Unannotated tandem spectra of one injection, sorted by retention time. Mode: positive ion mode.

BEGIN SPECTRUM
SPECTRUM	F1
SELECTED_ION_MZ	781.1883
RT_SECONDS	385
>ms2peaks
781.1888,100
598.9901,1
506.1143,1
489.4234,1
448.1330,2
447.1175,1
446.1142,2
445.9747,1
445.1217,3
439.2759,1
432.0892,1
431.0861,3
429.0943,3
373.1020,5
372.1044,11
371.1044,5
361.0349,2
358.0642,2
357.0721,7
356.0692,5
355.0630,6
341.0191,1
301.0587,2
300.0751,2
299.0583,3
298.0838,1
284.0530,1
282.0539,1
281.0476,2
273.1051,1
225.0599,2
224.0681,3
223.0684,1
169.0534,1
148.0645,1
111.0710,1
END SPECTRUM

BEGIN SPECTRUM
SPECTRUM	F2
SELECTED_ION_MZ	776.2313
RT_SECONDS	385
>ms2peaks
663.4827,9
519.1420,8
503.1094,13
447.1286,11
446.1191,32
445.1222,39
431.0890,8
430.0876,13
429.1332,7
429.0877,23
390.1089,13
389.1096,10
373.0874,22
372.1055,35
371.1031,100
361.0220,12
360.0314,6
359.0271,29
357.0686,33
356.0695,26
355.0723,96
341.0207,23
300.0651,9
299.0696,27
298.0816,9
297.0807,18
284.0519,6
281.0510,41
268.9705,6
266.9947,12
226.0481,8
225.0420,8
224.0675,8
223.0639,15
207.0342,12
167.0559,8
END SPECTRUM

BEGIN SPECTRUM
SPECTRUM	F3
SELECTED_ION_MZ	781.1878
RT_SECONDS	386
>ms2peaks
781.1857,100
779.2283,1
778.5173,1
778.2455,1
505.1040,2
448.1267,2
447.1211,3
446.1190,3
445.1169,1
432.0914,1
431.0847,2
430.0870,1
429.0865,2
391.1166,1
375.0990,1
374.0947,2
373.0980,4
372.1020,6
371.1012,7
361.0322,2
360.0291,1
359.0290,1
358.0743,1
357.0677,2
356.0699,3
355.0671,3
341.0202,2
299.0597,1
297.0828,1
283.0499,1
282.0542,1
225.0620,2
224.0697,2
223.0670,4
168.0579,1
167.0533,1
END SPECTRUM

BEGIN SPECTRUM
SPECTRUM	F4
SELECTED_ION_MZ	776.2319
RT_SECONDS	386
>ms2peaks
520.1413,12
519.1424,9
504.1109,13
503.1110,28
447.1152,17
446.1225,18
445.1193,23
429.0946,36
415.0443,10
389.1149,9
373.1034,22
372.1015,64
371.1035,96
360.0382,10
359.0262,21
357.0738,9
356.0714,42
355.0704,100
343.0238,14
342.0175,9
341.0199,13
301.0640,13
300.0562,14
299.0634,34
298.0797,8
297.0810,24
285.0090,12
283.0520,11
282.0512,9
281.0520,17
270.9930,7
267.0015,8
248.9900,7
227.0346,11
223.0659,41
221.0881,8
END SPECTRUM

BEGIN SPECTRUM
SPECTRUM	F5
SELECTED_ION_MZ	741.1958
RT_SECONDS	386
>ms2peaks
738.6356,17
737.6061,14
686.4522,33
685.4347,49
663.4621,17
648.0851,16
504.1179,17
503.1013,34
431.1094,17
429.0844,77
417.0624,16
415.0378,54
361.0363,23
360.0323,26
359.0307,42
355.0715,53
344.9787,19
341.0149,40
327.9803,14
326.9678,36
307.2122,19
301.0649,31
300.0613,31
299.0620,100
295.1070,19
285.0069,15
282.0504,14
281.0491,57
239.1268,14
239.0930,39
221.0858,29
149.0694,17
149.0476,17
147.0658,19
115.9655,14
80.9482,33
END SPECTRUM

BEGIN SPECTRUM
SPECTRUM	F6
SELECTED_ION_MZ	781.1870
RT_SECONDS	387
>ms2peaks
781.1885,100
779.4731,2
743.2150,2
704.4867,2
663.4537,2
622.3448,2
615.1748,2
607.0040,2
542.3314,2
534.9789,2
523.1430,2
521.1235,4
503.1228,2
447.1247,2
446.1288,5
445.1180,4
433.0005,2
381.2927,2
374.1016,3
373.1001,4
372.0561,2
371.1032,5
357.0728,3
356.0698,5
356.0076,2
355.0714,6
300.9101,2
299.0643,4
287.0059,3
283.0231,2
281.0502,3
262.9706,2
225.0626,2
224.0671,4
213.9141,2
115.0727,2
END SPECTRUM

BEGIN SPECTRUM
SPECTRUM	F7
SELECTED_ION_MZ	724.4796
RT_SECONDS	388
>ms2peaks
687.4430,8
686.4365,47
685.4359,100
665.4622,9
664.4614,11
663.4484,31
608.3932,9
607.3887,15
552.3289,6
551.3255,13
496.2669,5
495.2676,9
END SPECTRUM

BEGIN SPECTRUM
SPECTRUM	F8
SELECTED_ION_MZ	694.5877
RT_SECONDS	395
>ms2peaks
691.4510,35
689.2391,24
677.5916,56
676.6320,38
675.5977,100
657.5898,39
657.0140,57
654.6634,22
649.4189,25
646.9353,26
615.5657,25
592.0104,25
586.5674,35
550.7800,32
519.9167,53
514.9743,67
506.8100,28
499.1457,57
487.8527,25
473.0202,46
472.0033,31
469.3308,43
466.9633,64
440.3090,46
439.3257,31
435.1630,46
419.1506,47
414.9009,24
407.9268,22
344.7486,36
319.1568,40
305.8645,26
240.0448,44
207.8689,46
206.9025,60
END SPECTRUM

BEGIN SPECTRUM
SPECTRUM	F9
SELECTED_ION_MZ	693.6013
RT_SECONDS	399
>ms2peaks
691.1120,23
690.9201,25
690.3181,25
679.5804,32
676.6221,42
675.5959,100
675.5443,39
674.9838,28
666.6713,23
637.5312,24
636.0892,27
560.7499,27
549.9737,27
529.2462,26
524.0687,27
520.2739,36
517.1567,28
507.2384,28
472.7486,25
459.1902,28
441.9247,29
439.3110,28
412.7701,31
408.7832,27
407.8921,31
395.2785,25
358.1374,36
352.2315,37
337.0998,27
280.0081,36
266.8601,31
260.9574,36
232.0748,28
216.9168,39
190.9052,43
136.0514,28
END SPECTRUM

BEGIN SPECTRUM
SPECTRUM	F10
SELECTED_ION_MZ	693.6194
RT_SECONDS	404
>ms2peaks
693.6127,100
691.4811,7
678.5954,4
677.5823,5
676.6066,7
675.6137,31
656.4594,6
650.9731,5
637.3774,6
630.9522,4
592.3598,4
576.2943,5
555.9348,4
535.3890,4
502.1805,4
494.8943,5
494.3572,7
465.2531,6
452.8670,4
451.0583,5
447.3358,6
433.1328,4
431.0059,4
412.9614,5
390.8958,4
364.7483,5
308.8572,5
302.9750,6
285.2333,4
272.9688,5
261.0168,6
246.8781,4
195.1457,6
192.9443,4
190.9068,5
80.9494,4
END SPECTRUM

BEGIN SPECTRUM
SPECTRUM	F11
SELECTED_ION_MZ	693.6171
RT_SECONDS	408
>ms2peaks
693.6162,100
691.4657,3
691.1057,3
690.9686,3
690.4838,3
688.9744,4
679.5740,4
677.5961,8
676.6091,5
675.6081,15
657.9445,3
654.9654,4
654.0041,3
632.5417,3
622.5496,4
598.9691,3
542.7408,3
531.4846,4
523.3765,4
510.9257,5
497.3774,3
496.9122,4
482.9098,4
468.0202,3
451.9957,3
449.7816,3
447.3451,3
439.3075,4
393.2849,3
354.9771,4
353.7477,4
343.8603,3
286.8675,3
273.0650,4
190.9043,3
162.9621,4
END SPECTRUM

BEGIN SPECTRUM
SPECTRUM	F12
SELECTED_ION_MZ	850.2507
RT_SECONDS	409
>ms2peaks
848.0037,23
817.2071,17
806.1897,16
717.6123,25
703.4567,17
687.4395,22
685.4493,16
635.5739,16
621.0485,17
597.7286,16
577.1304,18
501.0024,15
465.9529,15
461.2889,18
449.1045,22
448.1242,17
445.1216,46
445.0868,23
431.0897,26
430.0819,22
429.0824,17
414.0061,24
373.0988,17
371.1049,51
356.0685,27
355.0684,100
301.0713,19
300.0639,15
299.0735,23
298.0844,15
297.1046,15
281.0499,16
223.0642,23
179.0651,17
175.1350,20
167.0484,18
END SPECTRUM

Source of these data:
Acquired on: maXis
Study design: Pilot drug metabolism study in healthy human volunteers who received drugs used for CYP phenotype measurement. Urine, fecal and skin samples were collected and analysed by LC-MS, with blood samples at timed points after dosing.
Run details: run type: blank
Dataset: DrugMetabolism
MassIVE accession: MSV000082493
